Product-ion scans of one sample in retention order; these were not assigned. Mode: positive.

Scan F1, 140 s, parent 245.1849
107.011 257
115.038 342
132.104 263
135.059 228
148.908 314
149.029 251
149.100 257
157.098 223
189.112 240
198.143 314
229.134 234
230.093 285
243.234 211
245.187 999

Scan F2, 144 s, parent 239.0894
121.062 978
135.117 638
138.088 744
205.192 871
209.139 999
221.151 850
237.110 532

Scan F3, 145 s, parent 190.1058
105.872 541
118.089 364
121.970 375
142.960 343
144.035 479
144.100 905
145.107 343
146.020 354
146.894 385
150.056 541
172.090 416
185.040 166
190.103 999

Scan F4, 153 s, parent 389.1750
130.064 146
203.763 165
205.095 165
247.078 135
259.141 161
270.185 154
283.772 146
302.065 146
304.699 199
354.151 161
372.230 143
387.216 176
387.259 143
389.178 999

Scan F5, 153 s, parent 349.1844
98.984 306
129.937 346
143.150 340
213.040 226
275.029 266
287.090 273
296.223 286
305.165 246
346.666 400
347.048 253
347.111 246
347.246 313
347.322 233
349.187 999

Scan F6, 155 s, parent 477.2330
176.071 378
177.113 401
199.094 322
209.088 338
244.146 299
251.159 299
261.151 330
308.149 299
345.045 401
459.093 330
459.281 322
471.193 346
475.289 338
477.229 999

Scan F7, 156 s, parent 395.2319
120.079 282
154.959 213
166.063 250
243.130 223
256.935 244
282.857 250
298.925 218
302.951 287
327.959 276
336.028 260
343.660 239
356.157 229
376.198 229
393.208 999

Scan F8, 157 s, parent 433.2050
133.087 135
137.071 165
155.041 141
200.146 138
261.119 219
284.114 151
315.388 185
322.093 256
358.223 148
369.253 151
384.811 135
397.232 151
431.266 151
433.205 999

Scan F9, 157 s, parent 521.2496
195.079 398
320.078 320
325.944 351
347.144 390
376.173 304
466.896 414
479.730 351
489.479 367
498.499 312
514.263 320
518.274 492
518.777 312
519.221 359
521.253 999

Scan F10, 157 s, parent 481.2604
181.050 251
207.101 362
233.106 313
249.889 239
253.746 276
266.154 239
464.774 264
470.188 300
478.262 270
479.215 325
479.243 331
479.307 276
479.368 282
481.266 999

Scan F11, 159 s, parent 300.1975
98.097 655
137.128 477
142.059 566
159.087 588
176.047 477
185.932 444
239.238 544
241.070 566
257.244 533
263.242 511
273.059 566
285.128 500
286.120 533
300.197 999

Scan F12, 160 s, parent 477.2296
169.051 167
191.105 163
205.032 137
257.127 182
273.131 137
279.164 160
280.136 149
351.105 193
421.054 189
460.275 186
473.032 215
475.216 152
475.324 145
477.233 999

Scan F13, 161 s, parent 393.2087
186.171 55
211.058 52
213.158 53
234.988 63
290.177 56
312.968 70
323.197 53
325.186 80
327.239 54
331.668 55
346.651 66
384.733 69
391.666 62
393.211 999

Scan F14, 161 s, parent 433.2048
129.112 926
209.116 872
211.127 781
213.122 908
227.095 854
255.193 999
264.089 872
282.064 817
333.159 690
385.987 781
416.252 835
430.264 872
431.123 708
431.218 890

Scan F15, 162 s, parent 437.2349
115.059 468
199.100 312
231.066 298
237.018 276
294.981 326
296.096 369
305.155 503
312.183 347
319.199 326
321.097 418
367.205 475
421.204 290
435.215 559
437.235 999

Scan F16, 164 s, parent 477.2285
101.076 72
120.085 66
185.159 79
213.043 68
264.141 62
361.178 79
410.083 77
430.231 89
430.825 74
464.787 64
473.235 81
475.038 83
475.493 74
477.229 999

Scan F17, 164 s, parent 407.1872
116.052 344
120.081 246
123.050 350
193.083 246
199.094 305
204.087 344
226.814 260
323.226 240
350.195 292
365.142 246
371.425 272
375.394 260
405.223 279
407.191 999

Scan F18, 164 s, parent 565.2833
299.097 333
305.141 333
318.122 319
350.158 439
390.855 305
431.652 340
442.206 312
466.256 333
468.915 354
496.687 312
549.277 397
559.582 567
562.269 326
565.276 999

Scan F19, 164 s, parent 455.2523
99.049 336
131.117 369
208.806 495
227.182 361
243.121 395
262.130 361
279.074 411
318.851 378
349.034 369
369.115 361
412.254 378
449.017 378
452.198 353
455.248 999

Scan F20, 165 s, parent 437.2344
199.094 105
203.144 81
223.103 89
244.124 74
256.218 100
326.138 98
343.210 90
382.858 96
404.704 87
413.217 85
414.192 103
427.223 85
434.249 107
437.236 999

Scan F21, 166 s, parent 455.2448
150.017 425
155.074 358
212.120 408
231.172 358
241.102 425
259.097 383
277.122 366
306.161 316
411.204 300
435.739 458
453.189 308
453.287 383
453.526 999
455.245 658

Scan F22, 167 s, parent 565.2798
169.101 219
277.106 143
285.175 362
293.186 143
312.130 143
330.043 199
481.567 209
501.194 204
506.144 163
523.402 163
563.095 285
563.194 173
563.232 240
565.282 999

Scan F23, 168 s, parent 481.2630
162.910 206
169.049 162
175.997 206
183.120 198
302.131 178
319.259 235
329.139 166
329.197 198
445.158 170
461.737 202
474.309 259
474.756 218
478.243 404
481.261 999

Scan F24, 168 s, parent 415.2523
137.130 427
173.065 553
175.095 427
201.042 562
213.159 514
221.141 611
227.176 437
239.097 466
300.911 485
342.303 524
371.962 437
408.762 417
413.260 689
415.254 999

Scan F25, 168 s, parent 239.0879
91.052 657
101.038 670
120.081 999
121.091 518
159.972 430
191.110 619
192.095 683
197.010 493
205.078 607
206.200 468
219.137 506
219.942 582
223.189 442
237.104 468

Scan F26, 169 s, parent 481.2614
123.076 182
185.834 226
246.984 158
287.063 182
300.997 198
318.090 150
327.952 198
458.258 166
459.729 162
466.187 154
478.238 182
479.229 222
479.325 154
481.264 999

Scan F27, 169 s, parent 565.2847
182.058 93
228.053 115
305.141 99
408.702 128
436.865 137
462.272 117
500.268 119
524.504 95
536.035 135
556.310 104
563.005 95
563.336 110
563.675 99
565.281 999

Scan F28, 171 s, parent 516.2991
214.160 190
222.132 243
242.092 209
299.111 200
404.200 200
418.232 238
431.106 247
433.146 243
493.273 200
499.281 999
500.277 571
514.213 190
514.244 214
514.759 209

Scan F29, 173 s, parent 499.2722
112.046 509
113.036 377
133.084 452
138.032 443
151.087 405
217.106 481
261.125 500
265.135 405
280.146 547
286.157 396
384.261 434
427.828 415
492.261 481
499.274 999

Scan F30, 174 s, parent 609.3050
123.041 60
156.082 73
204.904 57
325.176 69
393.172 78
460.182 59
489.078 75
524.245 65
589.332 60
600.331 66
606.198 73
606.742 60
607.222 79
609.308 999

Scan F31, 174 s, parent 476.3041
201.093 320
214.155 308
219.120 364
239.091 264
257.140 308
265.158 295
300.176 320
305.159 283
319.676 320
377.878 295
454.381 308
459.278 999
474.752 264
476.306 421

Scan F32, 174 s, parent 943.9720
81.963 978
251.115 937
293.186 687
415.157 895
437.253 832
507.116 916
546.217 791
605.211 687
700.869 707
706.249 729
800.829 707
821.896 749
907.306 832
911.778 999

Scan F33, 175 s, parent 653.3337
183.099 87
213.116 85
221.072 81
223.011 91
253.141 91
274.093 83
324.233 85
462.122 77
621.191 77
630.931 126
643.184 91
649.747 93
650.356 75
653.338 999

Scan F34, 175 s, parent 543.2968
111.041 356
133.087 301
288.090 315
293.176 308
300.159 342
331.180 329
349.183 301
452.855 315
459.072 342
497.224 308
498.480 315
499.275 534
537.904 349
543.300 999

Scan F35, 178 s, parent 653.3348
128.081 119
178.018 131
208.832 145
230.914 113
240.169 116
260.075 125
320.131 107
449.485 116
532.300 116
540.177 125
543.327 107
569.199 113
577.783 119
653.335 999

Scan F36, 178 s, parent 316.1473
120.081 110
121.082 91
130.066 86
132.076 108
144.083 149
146.012 135
146.113 103
157.120 118
159.087 100
185.037 113
188.065 86
294.131 98
301.151 206
316.145 999

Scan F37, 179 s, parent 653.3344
185.086 102
185.127 130
264.057 89
359.052 116
361.159 109
419.230 102
446.322 91
635.348 91
642.300 107
646.620 139
647.683 121
651.422 98
651.828 123
653.333 999

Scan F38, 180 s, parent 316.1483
118.057 114
120.079 111
156.079 137
159.089 125
201.051 111
210.087 137
217.068 119
225.096 114
239.242 119
261.042 108
275.052 105
296.182 119
314.217 131
316.149 999

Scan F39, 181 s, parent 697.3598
282.134 284
338.114 284
395.128 265
396.165 265
397.124 284
510.964 271
647.647 339
676.384 265
693.715 284
693.799 333
694.019 432
694.717 345
695.378 278
697.365 999

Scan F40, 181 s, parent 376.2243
124.107 746
130.064 613
142.125 693
146.058 799
177.025 666
186.171 679
217.135 653
233.168 813
244.143 999
247.141 719
356.210 666
358.060 853
374.240 719
376.229 639

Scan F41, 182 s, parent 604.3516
165.044 398
222.996 380
226.966 371
301.208 389
394.230 389
499.231 380
587.326 769
596.728 469
600.838 451
601.131 504
602.063 486
602.566 469
602.791 521
604.349 999

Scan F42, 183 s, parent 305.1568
97.072 333
121.047 380
129.049 412
141.057 396
145.040 357
148.032 547
151.035 341
169.051 412
170.044 349
172.108 349
220.069 396
237.138 349
238.073 999
261.154 412

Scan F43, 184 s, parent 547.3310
195.157 286
221.131 348
223.056 286
236.091 253
258.101 253
327.192 337
353.209 292
421.703 286
442.759 292
443.715 320
505.325 253
526.992 298
545.284 662
547.335 999

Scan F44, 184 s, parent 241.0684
97.061 253
120.079 319
144.097 297
145.117 311
166.078 319
169.044 203
181.048 319
193.108 253
199.178 239
211.093 275
220.796 116
239.087 739
239.122 224
241.072 999

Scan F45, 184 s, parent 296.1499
132.099 195
135.050 141
185.116 244
213.064 168
223.112 179
230.990 175
236.957 183
237.224 214
239.233 164
257.265 221
277.222 233
278.978 160
294.219 149
296.153 999

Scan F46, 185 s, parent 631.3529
111.040 250
112.039 250
114.015 432
126.144 229
133.090 255
215.087 234
261.130 239
284.181 312
322.157 265
356.090 260
436.666 297
544.287 229
587.352 265
631.351 999

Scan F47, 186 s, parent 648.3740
99.051 248
216.895 254
221.131 243
263.139 333
351.168 248
500.655 248
586.344 285
604.982 291
616.561 312
631.359 999
632.361 307
637.256 296
646.018 259
648.376 861

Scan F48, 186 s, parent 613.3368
204.099 141
430.689 123
439.277 135
445.112 126
489.218 135
492.287 121
522.223 161
544.812 129
551.074 121
603.798 126
606.795 132
610.313 169
611.323 123
613.336 999

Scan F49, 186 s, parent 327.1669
130.996 782
209.090 999
230.111 724
235.040 637
236.130 796
245.127 695
250.831 811
265.125 912
270.300 695
275.112 709
281.687 840
303.148 565
316.191 738
325.143 970

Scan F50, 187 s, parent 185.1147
75.966 73
98.976 100
123.076 32
137.100 156
141.955 132
142.962 140
145.108 154
158.836 62
163.109 94
163.941 89
170.013 81
171.084 143
183.101 97
185.114 999

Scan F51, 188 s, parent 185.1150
140.994 87
143.958 84
145.107 75
185.115 999

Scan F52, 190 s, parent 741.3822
303.013 75
309.170 75
350.218 66
369.372 77
448.684 57
571.233 66
585.299 74
589.960 57
612.796 60
671.095 65
672.777 62
734.344 72
738.097 79
741.383 999

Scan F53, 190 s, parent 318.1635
145.143 300
160.090 349
177.110 138
185.113 398
207.112 309
211.174 244
242.138 382
250.154 268
276.897 317
289.998 260
297.067 430
301.166 276
316.147 422
318.161 999

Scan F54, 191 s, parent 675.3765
129.101 300
249.069 325
258.204 300
305.162 478
317.183 319
339.236 306
375.199 374
452.291 355
500.144 306
612.284 319
613.289 331
620.541 343
673.128 306
675.385 999

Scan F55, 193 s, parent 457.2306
215.096 247
241.154 213
259.113 262
300.192 228
315.391 213
346.166 252
404.116 238
422.222 296
447.247 213
454.724 238
454.839 223
455.216 252
455.259 301
457.233 999

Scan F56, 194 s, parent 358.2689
123.014 285
171.101 291
187.210 264
197.111 291
199.182 999
200.183 761
226.969 275
227.174 729
228.183 280
245.185 418
263.146 333
310.070 291
349.186 296
358.273 587

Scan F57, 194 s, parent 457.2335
201.113 228
231.090 219
274.142 219
277.165 219
317.182 219
382.184 233
415.871 209
446.240 243
454.213 233
454.325 233
455.170 243
455.201 205
455.242 252
457.230 999

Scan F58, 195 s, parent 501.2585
145.018 148
205.095 117
239.153 174
275.135 153
407.692 125
442.688 117
464.208 119
468.166 130
490.788 119
492.265 114
494.786 132
498.234 114
499.169 184
501.258 999

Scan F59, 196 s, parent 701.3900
233.070 71
253.068 87
425.139 92
443.132 77
689.387 107
697.695 106
698.377 115
698.752 96
699.005 90
699.377 128
699.637 90
699.684 92
699.799 73
701.392 999

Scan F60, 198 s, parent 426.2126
121.038 78
182.082 104
219.129 111
227.183 80
255.092 96
275.151 83
298.093 109
305.151 78
306.136 87
318.179 90
356.221 90
364.222 97
417.752 116
426.214 999

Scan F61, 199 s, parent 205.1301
109.949 112
159.057 84
171.097 88
173.008 94
177.081 86
178.120 228
180.076 96
184.967 77
188.074 100
189.112 104
197.091 118
197.883 94
203.051 77
205.131 999

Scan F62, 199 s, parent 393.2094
120.074 729
166.091 714
217.103 761
227.179 999
230.114 856
257.073 888
283.165 745
295.197 777
300.800 714
327.160 714
331.168 793
355.895 888
391.192 714
391.701 936

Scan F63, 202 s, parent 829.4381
198.084 95
289.094 87
354.147 87
552.248 95
559.804 89
561.014 83
567.046 93
577.487 95
616.596 97
648.297 95
757.861 136
821.861 122
827.426 87
829.435 999

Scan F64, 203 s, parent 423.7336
100.994 722
136.084 746
208.117 999
230.111 614
232.126 686
237.104 602
274.143 734
301.681 626
349.187 626
400.862 638
401.204 578
406.191 746
415.222 963
416.232 819

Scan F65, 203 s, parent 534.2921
261.140 482
397.180 500
414.914 587
415.230 473
437.240 561
460.767 508
481.269 938
498.196 543
499.503 552
512.279 570
530.296 482
531.249 482
532.507 508
534.294 999

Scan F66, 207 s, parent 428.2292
155.071 220
193.999 105
247.047 108
276.156 143
285.168 150
325.061 115
352.688 125
355.152 113
375.240 133
385.854 103
405.846 115
417.731 113
426.217 143
428.227 999

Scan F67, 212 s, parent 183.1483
97.966 128
113.964 97
120.968 117
125.065 167
141.963 144
146.997 159
156.138 999
157.140 163
162.098 117
165.008 113
166.132 202
181.135 171
183.147 113

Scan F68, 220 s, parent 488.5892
163.032 54
193.099 53
203.053 56
283.148 47
305.159 51
393.217 50
434.232 53
469.864 62
475.007 46
477.174 53
478.880 55
481.264 96
486.912 89
488.587 999

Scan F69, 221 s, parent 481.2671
100.990 452
127.051 393
196.117 393
199.125 410
221.142 410
283.198 452
285.171 410
314.173 427
371.236 785
391.210 427
437.233 470
478.579 410
478.906 401
479.257 999

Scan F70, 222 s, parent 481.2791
118.063 846
133.086 982
144.090 745
151.060 796
197.080 999
202.088 762
247.113 762
253.137 881
277.862 931
289.009 762
375.181 830
397.211 728
478.223 830
478.898 931

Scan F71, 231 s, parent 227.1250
111.114 339
149.124 367
158.962 440
186.103 495
191.176 394
209.117 229
209.148 339
211.162 321
225.112 385
225.147 513
227.128 999

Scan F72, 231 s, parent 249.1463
86.970 24
95.088 198
135.055 194
165.074 174
193.127 146
198.062 174
247.088 85
247.133 170
249.147 999

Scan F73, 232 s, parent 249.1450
148.156 153
161.092 95
206.140 161
225.996 78
247.130 198
249.146 999

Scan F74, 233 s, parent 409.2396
176.928 470
216.122 446
268.754 529
278.061 494
281.176 458
285.165 482
299.115 388
317.211 552
323.856 646
348.209 588
364.165 435
407.197 446
407.212 446
407.248 999

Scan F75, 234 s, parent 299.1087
95.084 79
123.083 71
123.114 71
152.074 81
153.095 112
193.138 75
211.064 71
221.237 73
258.232 71
280.212 71
281.206 73
297.160 86
297.241 141
299.111 999

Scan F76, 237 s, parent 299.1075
159.092 79
180.065 106
211.078 77
232.062 100
239.094 108
243.139 75
256.119 85
257.101 93
257.243 158
258.258 93
285.181 87
297.156 102
297.242 203
299.110 999

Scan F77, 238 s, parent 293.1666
149.104 416
154.897 453
162.101 453
181.052 314
185.807 370
226.948 324
231.090 462
241.157 472
265.307 333
267.972 426
271.086 351
277.168 342
291.167 472
291.195 999

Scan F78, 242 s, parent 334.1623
119.084 278
152.888 331
189.121 298
218.866 291
229.061 324
273.203 331
274.099 225
279.210 271
287.161 357
291.335 377
295.183 232
316.159 251
319.266 212
334.160 999

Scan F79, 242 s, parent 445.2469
203.068 244
261.119 230
272.187 302
273.187 237
291.198 999
296.182 273
361.235 259
384.323 323
405.156 288
405.212 288
405.248 266
429.269 280
442.244 237
443.272 367

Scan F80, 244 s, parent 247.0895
109.136 105
150.063 701
168.144 648
169.085 806
173.977 683
198.135 719
205.129 999
207.063 631
213.136 964
229.109 210
231.060 859
245.086 683
247.090 964

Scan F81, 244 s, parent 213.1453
125.990 187
141.090 227
151.148 284
155.111 238
173.096 85
193.149 193
210.194 170
213.146 999

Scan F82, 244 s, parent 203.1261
105.142 621
121.073 666
141.079 422
153.131 422
153.960 278
157.125 455
158.087 400
159.135 544
166.173 533
178.131 477
185.059 455
185.114 333
201.025 522
203.123 999

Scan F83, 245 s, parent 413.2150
121.097 504
154.071 456
171.117 407
193.088 417
226.107 398
257.191 437
259.151 417
271.112 504
295.193 398
343.210 407
349.216 349
383.169 398
410.179 349
413.211 999

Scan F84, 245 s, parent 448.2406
154.096 634
193.118 430
223.133 408
251.155 548
257.146 398
291.198 999
320.113 526
321.161 419
429.269 398
430.226 687
437.181 387
445.267 591
446.220 440
448.245 376

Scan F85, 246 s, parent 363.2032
77.028 495
97.076 342
226.951 342
233.149 333
251.166 999
251.957 304
276.033 409
324.315 114
330.212 361
343.235 323
349.867 171
359.282 200
361.193 380
361.235 333

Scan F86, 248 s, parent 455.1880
115.006 110
169.860 121
235.122 127
235.196 110
280.712 113
297.197 188
312.890 147
316.162 115
381.266 113
381.865 150
452.727 121
453.237 130
453.320 139
455.188 999

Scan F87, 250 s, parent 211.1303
119.080 262
122.970 293
127.078 254
139.008 301
159.039 40
190.096 333
193.165 404
194.154 285
209.111 238
211.130 999

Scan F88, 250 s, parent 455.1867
128.018 73
167.070 109
187.052 107
242.178 90
294.107 69
301.142 98
304.237 84
402.433 105
438.310 71
446.763 71
452.232 78
452.316 103
453.216 75
455.187 999

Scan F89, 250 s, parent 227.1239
118.115 93
121.106 84
142.852 95
177.168 121
179.006 95
186.103 86
189.140 104
198.973 95
207.144 108
212.161 71
225.028 99
225.060 91
225.108 130
227.124 999

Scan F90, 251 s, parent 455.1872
105.001 91
112.081 72
158.152 86
173.120 66
176.914 70
209.082 66
227.116 64
236.161 66
305.095 78
310.203 69
339.371 82
408.319 66
453.202 67
455.188 999

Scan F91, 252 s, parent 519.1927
214.125 237
233.112 217
239.873 172
251.114 227
363.235 177
435.232 202
436.279 207
454.936 227
471.185 293
489.984 212
516.286 232
517.186 212
517.218 247
519.194 999

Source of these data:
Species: Homo sapiens
Mass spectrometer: maXis
Preparation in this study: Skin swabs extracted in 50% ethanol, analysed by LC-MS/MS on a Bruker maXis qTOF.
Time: day 10
Material: facial skin swab
Data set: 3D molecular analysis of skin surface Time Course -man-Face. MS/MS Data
